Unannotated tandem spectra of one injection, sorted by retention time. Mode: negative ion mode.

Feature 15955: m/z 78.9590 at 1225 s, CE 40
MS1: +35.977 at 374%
78.9189 44, 78.9590 999.

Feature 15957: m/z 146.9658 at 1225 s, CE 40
61.9882 999, 97.5405 44.

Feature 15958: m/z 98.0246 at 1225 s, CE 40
70.0296 55, 90.0999 16, 98.0246 999.

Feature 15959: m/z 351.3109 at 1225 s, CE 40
62.9639 822, 78.9591 999, 127.0797 387, 233.9886 558, 257.7116 319, 312.8733 409, 342.3033 883.

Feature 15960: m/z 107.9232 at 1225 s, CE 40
78.0913 63, 80.0507 75, 90.9236 193, 94.0231 68, 99.9257 999, 100.9259 121.

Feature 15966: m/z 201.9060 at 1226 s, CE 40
99.9255 40, 116.9284 999.

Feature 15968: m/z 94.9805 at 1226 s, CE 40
77.9695 999, 78.9590 258.

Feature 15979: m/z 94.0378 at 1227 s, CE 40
66.0347 84, 66.0425 16, 75.9901 30, 76.9699 397, 94.0377 999.

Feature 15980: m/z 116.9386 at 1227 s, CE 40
99.9257 999.

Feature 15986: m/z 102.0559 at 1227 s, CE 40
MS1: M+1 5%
61.9882 262, 73.0295 311, 84.0453 98, 102.0559 999.

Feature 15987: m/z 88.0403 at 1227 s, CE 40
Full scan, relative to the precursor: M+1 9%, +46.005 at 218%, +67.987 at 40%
59.0136 74, 60.6537 66, 88.0403 999.

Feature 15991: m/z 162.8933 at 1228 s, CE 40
61.9881 91, 89.0426 30, 115.9206 40, 116.9207 999, 121.0516 36, 145.8905 60, 162.8935 972.

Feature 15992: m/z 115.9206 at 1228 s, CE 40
99.9257 999, 115.9206 279.

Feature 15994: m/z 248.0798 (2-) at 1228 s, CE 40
79.9574 82, 98.0974 51, 128.8641 52, 176.9935 105, 181.9809 54, 184.0017 953, 184.5046 120, 213.8425 57, 248.0798 999, 316.7155 57.

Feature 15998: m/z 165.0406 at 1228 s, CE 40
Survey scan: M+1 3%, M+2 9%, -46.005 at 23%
74.9907 89, 79.9573 67, 91.0218 32, 93.0011 35, 121.0294 194, 149.0094 999, 165.0409 205.

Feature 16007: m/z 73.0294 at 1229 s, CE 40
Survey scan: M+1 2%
72.9927 16, 73.0294 999.

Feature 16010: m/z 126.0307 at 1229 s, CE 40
70.9483 115, 80.9960 134, 102.0197 110, 122.0041 128, 126.0306 999.

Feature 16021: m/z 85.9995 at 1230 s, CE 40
58.0295 23, 85.9995 999.

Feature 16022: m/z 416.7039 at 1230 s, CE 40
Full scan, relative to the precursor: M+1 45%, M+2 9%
116.9284 316, 199.8510 551, 216.8536 999.

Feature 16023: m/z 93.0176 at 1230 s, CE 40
65.0396 319, 73.0114 543, 74.9906 999, 76.9876 760.

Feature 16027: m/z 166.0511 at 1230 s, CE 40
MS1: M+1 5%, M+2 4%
68.9956 144, 79.9572 522, 80.9651 33, 136.0528 27, 150.0093 51, 166.0539 999.

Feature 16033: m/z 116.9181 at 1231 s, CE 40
99.9257 999.

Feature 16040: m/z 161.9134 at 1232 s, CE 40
115.9205 999, 161.9136 175.

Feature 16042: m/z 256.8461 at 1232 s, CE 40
99.9258 31, 116.9284 999.

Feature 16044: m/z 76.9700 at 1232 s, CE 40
59.9670 25, 59.9851 72, 68.9608 7, 76.9700 999.

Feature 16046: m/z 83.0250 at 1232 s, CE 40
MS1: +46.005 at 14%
54.9368 29, 68.0014 28, 83.0250 999.

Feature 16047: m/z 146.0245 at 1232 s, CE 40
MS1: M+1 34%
61.9880 195, 102.0558 67, 136.9461 34, 146.0246 999.

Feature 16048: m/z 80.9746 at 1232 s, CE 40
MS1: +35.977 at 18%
62.9640 39, 78.9589 950, 80.9745 999.

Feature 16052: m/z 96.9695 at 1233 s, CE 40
78.9590 999, 96.9696 174.

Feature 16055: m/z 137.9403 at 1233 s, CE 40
108.0216 999, 111.9374 216, 137.9404 102.

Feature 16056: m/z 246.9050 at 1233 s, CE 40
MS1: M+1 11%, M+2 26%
51.5606 25, 59.3661 24, 97.5607 28, 128.0937 34, 232.6952 56, 246.9053 999.

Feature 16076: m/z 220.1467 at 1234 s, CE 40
55.0363 11, 116.9286 65, 117.9282 13, 148.0530 67, 187.8537 30, 202.8512 29, 205.1017 18, 205.1232 272, 205.8639 21, 220.1468 999.

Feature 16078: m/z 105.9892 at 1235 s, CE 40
59.9963 724, 64.0191 66, 65.0143 74, 78.9590 999, 98.9383 35, 105.9891 69.

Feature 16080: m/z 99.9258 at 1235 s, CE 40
58.0297 143, 99.9258 999.

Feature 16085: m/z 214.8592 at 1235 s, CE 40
97.9310 37, 114.9338 375, 116.9284 453, 197.8565 999, 214.8593 663.

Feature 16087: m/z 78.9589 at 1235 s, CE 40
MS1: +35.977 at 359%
78.9187 42, 78.9590 999.

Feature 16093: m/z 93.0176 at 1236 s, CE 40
65.0395 404, 73.0115 516, 74.9906 999, 76.9875 686.

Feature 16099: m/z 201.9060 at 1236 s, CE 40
99.9254 37, 116.9284 999.

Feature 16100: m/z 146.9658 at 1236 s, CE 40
61.9882 999, 67.9656 58, 124.9531 49, 129.0197 90, 135.0124 55.

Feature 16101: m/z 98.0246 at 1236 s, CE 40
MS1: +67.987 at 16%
61.9050 20, 70.0296 46, 98.0247 999.

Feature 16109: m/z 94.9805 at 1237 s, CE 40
77.9695 999, 78.9590 239.

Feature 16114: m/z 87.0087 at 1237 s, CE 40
78.9590 999, 87.0086 547.

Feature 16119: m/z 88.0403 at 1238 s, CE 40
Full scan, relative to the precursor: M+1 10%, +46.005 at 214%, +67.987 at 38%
76.0509 68, 88.0402 999.

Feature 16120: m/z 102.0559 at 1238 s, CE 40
61.9882 233, 73.0294 272, 102.0560 999.

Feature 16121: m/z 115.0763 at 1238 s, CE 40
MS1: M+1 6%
99.9257 999.

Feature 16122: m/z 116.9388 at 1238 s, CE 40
99.9257 999.

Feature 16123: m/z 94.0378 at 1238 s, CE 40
66.0348 86, 66.0430 19, 74.0113 21, 75.9903 27, 76.9699 406, 94.0379 999.

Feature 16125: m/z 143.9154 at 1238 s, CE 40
65.0443 54, 99.9257 999, 143.9151 130.

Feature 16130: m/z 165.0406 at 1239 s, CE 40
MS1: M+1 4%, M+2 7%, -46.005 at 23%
74.9906 92, 79.9573 75, 91.0217 46, 121.0294 204, 149.0094 999, 165.0410 194.

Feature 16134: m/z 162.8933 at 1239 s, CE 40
61.9882 66, 89.0427 39, 115.9204 41, 116.9207 890, 145.8905 80, 147.0297 29, 162.8933 999.

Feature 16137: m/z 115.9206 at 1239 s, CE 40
99.9257 999, 115.9206 231.

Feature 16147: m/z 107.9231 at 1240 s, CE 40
65.0143 121, 66.0347 63, 90.9235 167, 99.9257 999, 102.9298 59.

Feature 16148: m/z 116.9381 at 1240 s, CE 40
99.9257 999.

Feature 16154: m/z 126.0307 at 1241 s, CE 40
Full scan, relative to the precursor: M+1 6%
55.0298 197, 126.0308 999.

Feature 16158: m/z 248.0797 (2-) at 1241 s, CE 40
60.1328 40, 61.9881 51, 79.9572 60, 158.6593 39, 176.9937 69, 184.0016 712, 184.5036 112, 229.2963 122, 248.0801 999, 295.2832 41.

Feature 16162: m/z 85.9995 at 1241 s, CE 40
68.0327 27, 68.9852 30, 85.9996 999.

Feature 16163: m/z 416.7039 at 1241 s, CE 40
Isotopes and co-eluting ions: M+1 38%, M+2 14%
116.9284 373, 199.8510 575, 216.8536 999.

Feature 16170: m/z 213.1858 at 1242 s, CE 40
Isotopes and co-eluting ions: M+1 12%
114.9336 47, 187.0584 67, 213.1859 999.

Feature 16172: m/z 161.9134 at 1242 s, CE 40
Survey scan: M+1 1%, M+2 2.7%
115.9206 999, 161.9137 158.

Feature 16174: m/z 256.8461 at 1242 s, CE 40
99.9257 41, 116.9284 999, 156.8946 30.

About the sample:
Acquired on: Thermo Q Exactive HF-X Orbitrap
Study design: Untargeted metabolomics of mouse cortex and hippocampus compares normal daily sleep, rebound sleep after gentle sleep deprivation, and sickness sleep after LPS injection. All samples were collected at the same time of day to remove circadian effects.
Method: data-dependent MS/MS, negative mode
Run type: pooled QC
Sample: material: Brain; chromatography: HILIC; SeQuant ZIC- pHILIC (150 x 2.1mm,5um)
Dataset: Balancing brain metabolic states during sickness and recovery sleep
